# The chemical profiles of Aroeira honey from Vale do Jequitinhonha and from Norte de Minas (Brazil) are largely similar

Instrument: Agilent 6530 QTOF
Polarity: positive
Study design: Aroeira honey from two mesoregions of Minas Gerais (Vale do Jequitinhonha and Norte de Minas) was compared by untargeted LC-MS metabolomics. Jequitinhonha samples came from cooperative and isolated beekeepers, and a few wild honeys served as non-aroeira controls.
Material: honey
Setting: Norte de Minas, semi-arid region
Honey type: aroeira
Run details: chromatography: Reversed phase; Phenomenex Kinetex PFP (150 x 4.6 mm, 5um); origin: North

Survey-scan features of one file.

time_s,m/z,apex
639,303.147,1.4e3
639,279.159,1.2e3
639,234.147,1.1e3
639,517.228,9.1e2
639,163.040,8.8e2
639,475.328,8.6e2
639,179.068,1.0e3
639,152.981,1.0e3
639,181.081,9.4e2
640,150.112,1.0e3
640,170.995,1.0e3
640,327.144,9.8e2
640,345.153,8.5e2
640,127.039,8.7e2
640,349.179,8.7e2
641,455.181,2.3e3
641,209.116,1.5e3
641,301.205,1.3e3
641,245.078,1.2e3
641,180.148,1.1e3
641,263.088,1.6e3
641,255.084,1.5e3
641,126.948,9.7e2
641,127.026,9.1e2
641,195.034,9.0e2
642,383.126,2.5e3
642,564.358,1.2e3
642,123.117,9.8e2
642,261.045,8.5e2
642,151.076,1.8e3
642,120.907,9.4e2
643,219.062,2.7e3
643,186.148,1.5e3
643,119.050,1.2e3
643,363.112,1.2e3
643,265.023,1.1e3
643,107.050,1.0e3
643,133.101,1.0e3
643,251.002,8.9e2
643,111.011,8.5e2
643,431.101,3.0e3
643,109.068,2.9e3
643,369.148,2.4e3
643,161.060,1.9e3
643,265.056,1.9e3
643,333.004,1.6e3
643,147.082,1.5e3
643,189.067,1.4e3
643,135.081,1.4e3
643,313.178,1.1e3
643,111.045,1.0e3
644,223.007,3.0e3
644,134.072,1.6e3
644,220.095,1.0e3
644,391.283,9.5e2
644,333.154,2.7e3
644,105.070,2.1e3
644,217.104,9.8e2
644,204.981,9.7e2
644,350.115,8.6e2
645,315.157,2.2e3
645,414.270,1.4e3
645,369.153,1.3e3
645,348.127,1.1e3
645,104.107,1.1e3
645,176.071,1.8e3
645,346.130,1.7e3
645,134.893,1.4e3
645,583.293,1.3e3
645,287.149,8.9e2
646,285.130,1.8e3
646,109.030,1.6e3
646,131.069,1.5e3
646,151.074,1.1e3
646,211.029,9.3e2
646,363.168,8.6e2
646,265.103,8.5e2
646,158.060,2.6e3
646,223.096,1.6e3
646,350.101,1.1e3
646,245.080,1.0e3
646,198.052,1.0e3
647,165.055,3.0e3
647,137.097,1.5e3
647,348.087,1.3e3
647,348.122,1.2e3
647,162.112,1.1e3
647,145.077,1.1e3
647,215.127,9.1e2
647,373.183,9.0e2
647,118.066,2.5e3
647,261.043,1.1e3
647,391.287,1.1e3
647,477.827,9.2e2
647,221.116,9.1e2
648,239.090,1.7e3
648,305.154,1.1e3
648,194.120,9.9e2
648,150.091,2.2e3
648,369.064,1.1e3
648,170.995,1.1e3
648,271.155,1.1e3
648,126.948,9.8e2
648,349.183,9.3e2
648,111.080,9.2e2
649,139.075,1.3e3
649,153.137,1.0e3
649,179.071,1.9e3
649,177.128,1.2e3
649,175.919,9.0e2
650,245.113,2.4e3
650,205.122,2.1e3
650,267.113,1.7e3
650,239.087,1.6e3
650,307.084,1.2e3
650,123.118,1.1e3
650,167.070,9.5e2
650,205.124,2.5e3
650,167.035,1.4e3
651,261.126,1.7e3
651,116.931,1.2e3
651,145.074,1.1e3
651,172.111,1.0e3
651,121.101,9.7e2
651,120.908,8.9e2
651,271.116,2.4e3
651,149.058,2.3e3
651,400.219,1.6e3
651,149.096,1.1e3
651,311.139,9.8e2
651,132.102,8.9e2
651,133.098,8.6e2
652,315.160,1.8e3
652,122.126,1.4e3
652,441.804,1.4e3
652,265.106,1.3e3
653,365.112,2.7e3
653,241.105,1.4e3
653,439.186,1.2e3
653,268.063,1.1e3
654,279.160,1.4e3
654,325.212,1.1e3
654,127.073,1.1e3
654,275.135,9.2e2
654,352.216,8.6e2
654,333.155,2.7e3
654,329.173,2.4e3
654,110.071,1.4e3
654,345.152,1.3e3
654,217.049,1.1e3
654,109.027,9.0e2
655,195.103,1.2e3
655,269.068,9.8e2
655,399.147,9.6e2
655,348.207,9.3e2
655,253.103,1.8e3
655,146.061,1.0e3
655,151.114,1.0e3
655,204.979,9.1e2
655,239.126,8.9e2
656,257.071,1.4e3
656,303.147,1.3e3
656,353.301,1.1e3
656,363.169,1.1e3
656,193.050,8.9e2
656,255.174,8.8e2
656,347.204,2.6e3
656,369.153,1.3e3
656,217.105,1.1e3
656,409.088,1.1e3
656,110.070,1.1e3
657,318.166,2.2e3
657,327.141,1.0e3
657,179.073,9.8e2
657,483.178,9.0e2
657,608.384,8.6e2
657,167.107,1.6e3
657,283.116,1.2e3
657,120.954,9.9e2
657,311.144,8.6e2
658,427.101,2.4e3
658,317.118,1.4e3
658,234.150,1.2e3
658,285.125,9.6e2
658,274.173,9.0e2
658,325.104,2.0e3
659,317.159,2.5e3
659,319.087,2.1e3
659,315.155,1.7e3
659,223.098,1.2e3
659,143.065,8.6e2
659,129.103,1.8e3
659,187.087,1.4e3
659,371.167,1.4e3
659,409.092,1.3e3
659,241.069,1.2e3
659,331.104,1.1e3
659,335.143,9.8e2
659,268.069,8.6e2
660,239.090,1.2e3
